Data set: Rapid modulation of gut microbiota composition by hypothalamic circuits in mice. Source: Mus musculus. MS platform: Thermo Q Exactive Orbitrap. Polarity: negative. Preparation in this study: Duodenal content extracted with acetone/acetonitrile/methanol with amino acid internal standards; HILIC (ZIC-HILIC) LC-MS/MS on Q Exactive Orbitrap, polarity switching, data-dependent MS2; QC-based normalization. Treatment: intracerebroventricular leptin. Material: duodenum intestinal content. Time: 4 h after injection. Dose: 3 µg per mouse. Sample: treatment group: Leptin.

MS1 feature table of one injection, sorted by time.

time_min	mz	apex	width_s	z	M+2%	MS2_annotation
0.24	61.9883	6.5e6	17	-	-
0.46	91.0044	6.5e7	32	-	-
0.57	61.9883	7.7e6	30	-	-
0.67	91.0044	8.5e7	33	-	-
0.84	465.3056	2.5e7	10	-	-
0.90	327.2336	5.5e6	10	-	-
0.90	303.2333	2.2e6	10	1	-
0.95	313.2388	6.4e6	17	-	-
0.95	399.2759	2.8e6	10	-	-
0.95	80.9753	1.4e6	37	-	-
0.95	295.2281	1.1e6	17	-	-
0.95	389.2007	1.1e6	10	-	-
1.01	453.2865	2.0e7	17	-	-	cholic acid, C24H40O5 [M+HCOO]-
1.01	112.9871	1.4e7	14	-	-
1.01	128.0367	2.4e6	10	-	-
1.01	321.2108	2.1e6	17	-	-
1.07	498.2902	3.9e7	10	1	3
1.07	512.2689	2.0e7	10	1	-	C26H42NO7S-
1.07	149.9957	1.2e7	10	1	-
1.13	91.0044	7.6e7	27	-	-
1.13	126.9373	1.1e6	17	-	-
1.18	121.0309	1.5e6	14	-	-
1.18	89.0251	1.4e6	17	1	9
1.24	221.0130	1.3e7	17	1	3
1.24	61.9883	9.0e6	20	-	-
1.24	451.2703	4.6e6	13	1	-	C25H39O7-
1.29	182.9895	1.1e8	20	1	-
1.29	228.9946	5.9e7	20	1	-
1.29	514.2839	8.5e6	13	1	3
1.29	437.2910	5.9e6	13	1	-	C25H41O6-
1.29	132.9930	2.3e6	16	-	-
1.29	391.2855	1.9e6	13	-	-
1.29	125.9301	1.1e6	13	-	-
1.35	117.0570	4.8e7	10	-	-
1.35	129.0570	4.0e7	10	-	-
1.35	172.0990	3.1e7	10	-	-
1.35	103.0410	8.8e6	10	1	-
1.35	131.0725	6.5e6	13	-	-
1.35	158.0833	5.3e6	10	-	-
1.35	83.0254	2.5e6	13	-	-
1.35	96.9609	1.2e6	13	-	-
1.35	285.1706	1.0e6	13	-	-
1.35	187.0984	1.0e6	13	-	-
1.40	149.9956	5.8e6	274	-	-
1.40	145.0518	1.6e6	10	-	-
1.40	375.2754	1.4e6	13	-	-
1.46	465.3050	2.1e7	10	-	-
1.46	190.0553	1.0e7	13	-	-
1.46	451.2702	4.5e6	13	-	-	C25H39O7-
1.46	124.9562	2.2e6	20	-	-
1.46	128.0366	1.5e6	52	-	-
1.46	216.1247	1.5e6	13	-	-
1.46	202.1093	1.3e6	13	-	-
1.46	235.0650	1.2e6	20	-	-
1.46	144.0677	1.1e6	13	-	-
1.51	112.9870	1.8e8	13	-	-
1.51	135.9722	4.0e7	10	1	4
1.51	453.2859	7.1e6	13	1	-
1.51	89.0231	2.9e6	16	-	-
1.51	296.9816	2.3e6	20	-	-
1.51	249.0437	2.0e6	13	-	-
1.51	407.2804	1.9e6	10	1	-
1.51	349.2419	9.9e5	13	-	-
1.56	385.2238	3.1e7	13	-	-
1.56	371.2081	2.3e7	10	-	-
1.56	273.0202	8.1e6	16	1	-
1.56	130.0522	6.8e6	13	-	-
1.56	135.0312	4.8e6	16	-	-
1.56	131.0362	3.4e6	10	-	-
1.56	235.0283	2.8e6	10	-	-
1.56	91.0293	2.2e6	16	-	-
1.56	89.0223	1.8e6	13	-	-
1.56	372.1855	1.4e6	13	-	-
1.56	147.0675	1.3e6	16	-	-
1.56	255.0098	1.3e6	16	-	-
1.62	162.0242	3.0e6	16	-	-
1.62	736.5201	2.2e6	10	1	-
1.62	115.0414	2.1e6	16	-	-
1.62	129.0207	1.6e6	20	-	-
1.62	415.2341	1.3e6	20	-	-
1.62	762.5384	1.2e6	13	1	-
1.67	337.0389	4.0e6	13	1	3
1.67	61.9883	1.6e6	13	-	-
1.67	385.1872	1.4e6	13	1	-	C19H29O8-
1.73	321.0443	5.6e7	13	1	4
1.73	218.1040	4.1e7	10	1	-
1.73	281.0990	4.2e6	13	-	-
1.73	254.0802	4.0e6	13	-	-
1.73	163.0261	2.5e6	13	-	-
1.73	333.0076	2.1e6	10	-	-	C15H9O7S-
1.73	426.1957	1.8e6	13	1	-
1.73	207.0517	1.3e6	13	-	-
1.73	256.0773	1.3e6	13	-	-
1.84	115.0050	5.4e6	13	-	-
1.84	287.0884	2.2e6	10	-	-	C11H15N2O7-
1.84	259.1298	1.7e6	10	-	-
1.84	152.9875	1.1e6	10	-	-
1.84	192.0345	1.1e6	10	-	-
1.89	117.0207	4.8e8	10	1	1
1.89	301.0152	5.2e6	10	-	-
1.89	346.1696	3.5e6	13	1	-
1.89	514.2839	3.3e6	29	1	4
1.89	201.0888	3.1e6	10	-	-
1.89	61.9883	2.6e6	16	-	-
1.89	293.0632	1.9e6	13	-	-
1.89	389.0913	1.2e6	13	-	-
1.89	366.1019	1.2e6	13	1	-
1.89	247.0282	1.1e6	13	-	-
1.89	274.0388	1.1e6	13	-	-
1.95	221.0129	2.5e7	16	1	3
1.95	111.0214	5.1e6	13	-	-
1.95	351.0910	3.1e6	10	-	-	C17H19O6S-
1.95	478.2628	1.3e6	13	1	-
1.95	482.2942	1.1e6	16	1	-
1.95	253.0177	1.1e6	26	-	-	C11H9O5S-
1.95	178.8814	1.0e6	16	-	-
2.00	91.0044	6.6e7	36	-	-
2.00	264.0183	4.4e7	10	1	-
2.00	231.9924	3.0e6	10	-	-
2.05	241.0126	8.2e7	13	1	31
2.05	142.9998	4.0e7	13	-	-
2.05	379.0520	1.9e7	10	-	-
2.05	347.0259	1.2e7	10	-	-
2.05	112.9893	8.5e6	13	-	-
2.05	129.0207	7.9e6	13	1	-
2.05	99.0097	7.7e6	16	-	-
2.05	111.0100	3.2e6	13	-	-
2.05	323.0622	2.8e6	16	1	-
2.05	75.0089	2.7e6	10	-	-
2.05	85.0300	1.7e6	13	-	-
2.05	175.0257	1.1e6	20	-	-
2.11	173.0102	8.0e7	13	1	1
2.11	219.0153	4.9e7	13	1	1
2.11	205.0361	3.2e7	10	1	-
2.11	251.0410	2.4e7	10	1	-
2.11	295.0672	1.5e7	13	1	2
2.11	126.9543	1.2e7	10	-	-
2.11	268.0309	1.1e7	13	1	3
2.11	263.0407	8.4e6	16	1	2
2.11	145.0155	5.7e6	13	1	-
2.11	208.9865	5.0e6	13	1	33
2.11	116.0367	3.7e6	13	-	-
2.11	281.0513	2.4e6	13	-	-
2.11	319.0284	2.2e6	13	1	-
2.11	236.0052	1.7e6	13	-	-
2.11	249.0253	1.7e6	13	-	-
2.11	332.9790	1.3e6	16	1	57
2.16	161.0467	2.8e6	10	-	-	C6H9O5-
2.16	133.0519	2.3e6	10	-	-
2.16	289.0862	1.3e6	10	-	-
2.22	472.2234	1.2e6	10	-	-
2.27	89.0251	2.9e7	49	-	-
2.27	188.0031	1.2e6	10	-	-
2.27	376.1439	1.1e6	16	1	-
2.27	778.5715	1.0e6	13	-	-
2.33	75.0090	1.6e6	29	-	-
2.33	319.1401	1.6e6	13	-	-
2.33	381.2286	9.9e5	16	1	-
2.38	91.0044	7.3e7	23	1	-
2.38	115.0050	4.3e7	13	1	1
2.38	179.0394	9.2e6	13	1	-
2.38	231.0150	9.0e6	10	1	2
2.38	160.0627	7.6e6	13	1	-
2.38	387.2027	4.0e6	13	1	-
2.38	71.0139	3.1e6	13	-	-
2.38	429.2133	3.0e6	16	1	-
2.38	161.0103	1.7e6	10	-	-
2.38	388.1802	1.3e6	16	1	-
2.38	817.5044	1.3e6	13	1	-
2.38	347.1352	1.1e6	13	-	-
2.38	232.0653	1.0e6	13	-	-
2.43	431.2291	1.2e6	23	1	-
2.49	196.9770	1.2e8	13	1	4
2.49	334.1331	1.2e6	20	1	-
2.54	415.1976	4.5e6	13	1	-
2.60	510.2525	4.5e6	13	1	-
2.60	126.9372	3.5e6	13	-	-
2.60	197.0230	3.5e6	13	-	-
2.60	87.0094	3.0e6	16	-	-
2.60	392.1387	2.6e6	13	1	-
2.60	159.0310	2.3e6	13	-	-
2.60	128.9343	2.3e6	13	-	-
2.60	494.2577	2.2e6	20	1	-
2.60	515.2678	2.2e6	10	1	-
2.60	226.9970	2.0e6	29	1	-
2.60	393.0652	2.0e6	16	1	-
2.60	80.9753	2.0e6	16	-	-
2.60	190.0189	1.8e6	10	1	-
2.60	217.0181	1.7e6	13	-	-
2.60	319.0971	1.7e6	10	-	-
2.60	554.3163	1.1e6	13	1	-
2.60	207.0516	1.1e6	13	-	-
2.65	496.2737	1.7e7	23	1	2
2.65	273.0074	1.0e7	16	1	4
2.65	61.9883	7.0e6	13	-	-
2.65	364.1801	5.2e6	16	1	4
2.65	187.0733	2.3e6	13	-	-
2.65	242.9970	1.0e6	16	-	-
2.76	464.3018	2.8e6	13	1	-	glycocholic acid, C26H43NO6 [M-H]-
2.76	419.2288	1.2e6	13	1	-
2.82	128.0367	1.9e7	16	1	-
2.82	182.0467	9.9e6	16	1	-
2.82	160.0449	7.2e6	10	1	11
2.92	481.2077	5.3e6	13	1	5
2.92	119.0363	2.3e6	13	-	-
2.98	278.1066	1.5e6	16	1	-
2.98	231.0990	1.2e6	16	-	-
3.04	206.0466	5.1e7	13	1	-
3.04	242.0229	6.5e6	13	1	30
3.04	269.0413	3.1e6	13	1	-
3.04	165.0237	1.9e6	20	1	-
3.04	162.0572	1.7e6	13	1	71
3.09	110.9771	4.6e7	16	1	5
3.09	333.9585	8.8e6	13	1	-
3.09	318.0292	7.8e6	10	-	-
3.14	91.0044	7.5e7	52	1	-
3.14	126.9063	6.1e7	16	-	-
3.14	172.9114	1.5e6	16	-	-
3.25	196.9769	4.9e7	13	1	4
3.30	512.2693	2.0e8	13	1	3	C26H42NO7S-
3.30	498.2900	9.8e7	16	1	3
3.30	320.1175	2.8e6	10	-	-
3.30	333.0076	1.6e6	13	-	-
3.30	378.1595	1.1e6	13	1	-
3.36	496.2740	3.9e7	13	1	-
3.36	61.9883	1.6e7	10	-	-
3.36	510.2528	5.4e6	13	1	-
3.36	189.0414	4.1e6	13	1	-
3.36	365.0705	3.3e6	13	1	-
3.36	103.0047	3.0e6	13	-	-
3.36	498.2539	2.8e6	13	1	-
3.36	80.9753	2.1e6	10	-	-
3.36	126.9372	2.1e6	16	-	-
3.36	245.9843	1.7e6	13	-	-
3.36	86.0001	1.3e6	121	-	-
3.36	128.9343	1.3e6	23	-	-
3.36	545.2777	1.1e6	13	-	-
3.36	498.3048	1.1e6	62	-	-
3.41	375.1664	3.1e6	13	1	-
3.41	199.0732	2.6e6	13	1	-
3.41	226.9970	2.4e6	16	-	-
3.41	381.1017	1.5e6	16	1	-
3.47	188.0574	3.0e7	16	1	1
3.47	467.1924	9.8e5	16	1	-
3.52	146.0471	1.5e7	16	1	-
3.52	195.0518	4.2e6	16	1	-
3.52	185.0231	2.4e6	16	1	35
3.52	687.3561	9.9e5	16	1	-
3.57	149.0466	1.4e6	20	1	-
3.57	209.0422	1.1e6	16	1	-
3.57	68.9958	1.0e6	33	-	-
3.63	351.0693	1.9e6	16	1	6
3.68	146.0293	2.2e6	20	-	-
3.68	132.8691	1.0e6	13	-	-
3.74	61.9883	1.2e7	29	-	-
3.74	254.0154	1.7e6	20	1	-
3.74	131.0474	1.5e6	13	-	-
3.85	91.0044	7.6e7	36	-	-
3.90	128.0368	1.2e6	20	-	-
4.07	89.0249	5.8e6	13	-	-
4.07	201.0234	1.3e6	20	1	5
4.07	61.9883	1.2e6	20	-	-
4.18	61.9882	1.1e6	10	-	-
4.23	512.2690	4.0e7	20	1	2	C26H42NO7S-
4.28	496.2735	2.7e6	43	-	-
4.34	91.0043	7.3e7	13	-	-
4.34	515.2672	1.2e6	16	1	-
4.39	312.0950	4.9e6	16	1	-
4.39	217.0835	1.5e6	16	1	-
4.45	61.9882	2.2e6	13	-	-
4.45	117.0206	2.1e6	32	-	-
4.45	494.2577	1.3e6	16	1	-
4.45	86.0001	1.2e6	52	-	-
4.45	329.1031	1.0e6	16	1	-
4.50	254.9817	5.6e6	26	1	4	C6H7O9S-
4.50	174.0417	4.3e6	16	1	-
4.56	135.0326	7.3e7	13	1	1
4.56	181.0377	1.8e6	13	1	2
4.56	279.9954	1.6e6	19	1	9
4.56	747.5190	1.2e6	23	1	14
4.61	180.9822	1.0e6	23	1	-
4.72	185.0231	5.6e6	26	1	32
4.72	149.0466	1.8e6	29	1	-
4.72	212.0419	1.0e6	23	-	-
4.77	89.0251	6.7e6	56	-	-
4.77	134.0485	3.4e6	16	1	1
4.77	126.9372	1.3e6	56	-	-
4.83	187.0734	8.3e6	16	1	1
4.83	86.0001	1.4e6	43	-	-
4.83	291.0833	1.0e6	16	1	-
4.83	68.9958	1.0e6	46	-	-
4.88	61.9883	4.2e6	39	-	-
4.88	135.9722	2.4e6	49	-	-
4.88	117.0207	1.9e6	23	-	-
4.88	147.0311	1.8e6	39	1	-
4.88	132.8691	1.1e6	26	-	-
4.94	226.9970	7.4e6	23	1	-
4.94	195.0518	3.4e6	36	1	-
4.94	254.0154	2.3e6	26	1	-
4.94	105.0205	2.1e6	23	1	-
4.94	404.1928	1.9e6	13	1	-
4.94	421.1366	1.9e6	16	1	-
5.04	279.0389	9.9e6	16	1	31
5.04	291.0985	1.1e6	16	1	-
5.10	91.0044	8.0e7	52	1	-
5.10	289.0678	2.0e7	13	1	2
5.10	243.0624	1.2e7	13	1	1
5.10	306.0580	7.1e6	16	1	2
5.10	395.0961	2.4e6	13	-	-
5.10	758.3573	2.4e6	17	1	12
5.15	151.0273	6.0e7	17	1	-
5.21	666.3187	2.7e6	16	1	8
5.32	173.0577	2.2e6	16	1	-
5.38	91.0044	7.8e7	13	-	-
5.38	173.0101	3.1e6	33	1	-
5.38	128.0366	1.2e6	20	-	-
5.38	163.0623	1.1e6	13	1	-
5.43	145.0154	1.0e6	16	-	-
5.48	91.0044	7.8e7	33	-	-
5.92	514.2850	1.7e8	32	1	4
5.97	357.0797	1.9e6	13	1	-
6.02	500.2685	1.8e6	10	-	-
6.08	512.2694	1.1e8	16	1	-	C26H42NO7S-
6.08	487.2370	3.7e6	10	-	-
6.08	128.0366	1.2e6	46	-	-
6.13	510.2528	2.1e6	13	1	-
6.19	112.9870	6.7e6	40	-	-
6.19	203.0681	1.9e6	13	-	-
6.19	226.9969	1.5e6	13	1	9
6.19	61.9883	1.4e6	26	-	-
6.24	91.0044	9.1e7	40	-	-
6.24	209.0673	5.0e6	16	1	-
6.24	417.1194	1.4e6	13	-	-
6.35	514.2850	1.1e8	23	1	4
6.52	133.0155	6.8e6	36	-	-
6.52	483.2727	1.5e6	13	1	-
6.57	508.2218	1.4e6	13	1	-
6.63	766.5427	2.1e6	13	1	13
6.68	128.0366	1.3e6	59	-	-
6.74	91.0043	9.5e7	26	-	-
6.74	89.0250	3.9e6	17	-	-
6.74	742.5403	9.9e5	17	1	-
6.90	833.5203	9.9e5	13	1	18
6.96	514.2850	4.6e8	19	1	4
6.96	128.5745	1.9e6	19	-	-
7.01	514.3248	3.2e6	19	1	-
7.01	514.3168	2.3e6	16	1	-
7.06	512.2684	4.4e6	13	1	-	C26H42NO7S-
7.06	528.2629	2.2e6	10	1	-
7.06	313.0235	2.1e6	10	-	-
7.06	61.9882	1.6e6	13	-	-
7.06	706.3137	1.0e6	16	-	-
7.12	117.0207	1.5e7	26	1	-
7.12	89.0250	7.6e6	23	-	-
7.12	180.9822	3.2e6	13	-	-
7.17	226.9970	3.3e7	13	1	93
7.17	254.0156	2.8e7	13	1	-
7.17	133.0155	1.5e7	13	1	1
7.17	237.0256	8.3e6	13	1	-
7.17	173.0101	8.0e6	13	1	-
7.17	112.9870	7.3e6	68	1	-
7.17	129.0207	3.9e6	13	-	-
7.17	219.0152	3.4e6	13	1	-
7.17	92.0076	2.8e6	72	-	-
7.17	142.9997	2.8e6	13	-	-
7.17	111.0101	2.5e6	13	-	-
7.17	191.0206	2.4e6	42	1	-
7.17	530.2788	2.2e6	16	1	5
7.17	236.0051	1.7e6	13	-	-
7.17	112.9892	1.6e6	13	1	-
7.17	325.0413	1.3e6	10	-	-
7.17	281.0513	1.2e6	10	-	-
7.17	305.0126	1.2e6	10	-	-
7.17	145.0154	1.2e6	20	-	-
7.17	85.0300	1.0e6	13	-	-
7.17	318.9631	1.0e6	10	-	-
7.23	166.0189	7.6e6	13	1	4
7.23	358.0451	1.5e6	10	-	-
7.28	91.0014	1.1e6	36	-	-
7.34	270.9457	1.6e7	13	1	99
7.34	80.9655	9.0e6	10	-	-
7.34	89.0250	6.9e6	36	-	-
7.34	80.9172	4.7e6	13	-	-
7.34	288.6193	3.5e6	13	2	-
7.34	199.9974	3.2e6	13	2	-
7.34	348.0873	2.6e6	13	1	-
7.34	495.1186	2.5e6	16	1	-
7.34	197.0674	1.9e6	13	-	-
7.34	151.0622	1.9e6	13	-	-
7.34	230.9876	1.3e6	10	-	-
7.39	267.0734	7.3e7	13	1	-
7.39	313.0790	2.4e6	13	-	-	C11H13N4O7-
7.39	488.1011	2.3e6	13	1	8
7.39	135.0326	9.8e5	46	-	-
7.44	139.0083	5.5e7	16	1	4
7.44	331.0344	3.2e7	16	1	4
7.44	315.0391	2.7e6	13	1	5
7.44	78.9193	1.2e6	10	-	-
7.44	82.9614	1.1e6	13	-	-
7.50	91.0044	1.2e8	19	1	-
